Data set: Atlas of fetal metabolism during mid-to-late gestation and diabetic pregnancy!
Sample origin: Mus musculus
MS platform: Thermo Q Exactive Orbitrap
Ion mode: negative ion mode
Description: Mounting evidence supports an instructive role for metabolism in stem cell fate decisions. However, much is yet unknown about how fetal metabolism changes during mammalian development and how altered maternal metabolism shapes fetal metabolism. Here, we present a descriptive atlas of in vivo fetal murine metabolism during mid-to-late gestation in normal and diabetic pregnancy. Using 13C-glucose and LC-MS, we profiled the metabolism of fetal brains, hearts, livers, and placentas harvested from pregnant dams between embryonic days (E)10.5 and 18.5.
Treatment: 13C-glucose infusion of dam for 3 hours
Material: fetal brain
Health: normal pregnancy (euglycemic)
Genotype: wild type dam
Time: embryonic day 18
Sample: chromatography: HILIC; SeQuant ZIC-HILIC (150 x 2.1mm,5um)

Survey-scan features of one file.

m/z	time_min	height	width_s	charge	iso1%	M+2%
100.9886	18.10	3.9e4	24	-	-	-
503.8193	18.10	3.7e4	31	-	-	-
384.8733	18.10	3.6e4	17	-	-	-
442.8492	18.10	3.5e4	20	-	-	-
523.8152	18.10	3.4e4	24	-	-	-
439.8594	18.10	3.2e4	20	-	-	-
470.8335	18.10	3.0e4	23	-	-	-
376.8621	18.10	2.4e4	20	-	-	-
210.0784	18.10	1.7e4	23	-	-	-
253.0785	18.10	1.3e4	65	-	-	-
401.8676	18.16	1.1e5	34	-	-	-
419.8635	18.16	5.1e4	30	-	-	-
366.8824	18.16	4.8e4	30	-	-	-
558.8121	18.16	4.6e4	24	-	-	-
538.8161	18.16	4.6e4	31	-	-	-
399.8672	18.16	4.0e4	31	-	-	-
568.8088	18.16	3.8e4	20	-	-	-
485.8345	18.16	3.4e4	24	-	-	-
576.7970	18.16	3.2e4	27	-	-	-
182.9755	18.16	3.1e4	82	-	-	-
100.9790	18.16	2.9e4	41	-	-	-
295.4029	18.16	2.8e4	31	-	-	-
346.8853	18.16	2.3e4	34	-	-	-
697.7616	18.16	2.2e4	20	-	-	-
566.8002	18.16	2.2e4	27	-	-	-
611.7940	18.16	2.2e4	27	-	-	-
621.7899	18.16	2.0e4	13	-	-	-
682.7635	18.16	1.9e4	13	-	-	-
750.7457	18.16	1.8e4	20	-	-	-
735.7457	18.16	1.8e4	13	-	-	-
91.6362	18.16	1.7e4	20	-	-	-
484.8467	18.21	1.2e5	34	-	-	-
453.8464	18.21	1.0e5	27	-	-	-
100.9714	18.21	7.5e4	10	-	-	-
601.7986	18.21	7.3e4	24	-	-	-
707.7630	18.21	7.0e4	24	1	19	-
505.8302	18.21	6.0e4	24	-	-	-
767.4077	18.21	5.5e4	20	-	-	-
719.2571	18.21	4.2e4	20	2	104	-
122.9488	18.21	3.8e4	27	-	-	-
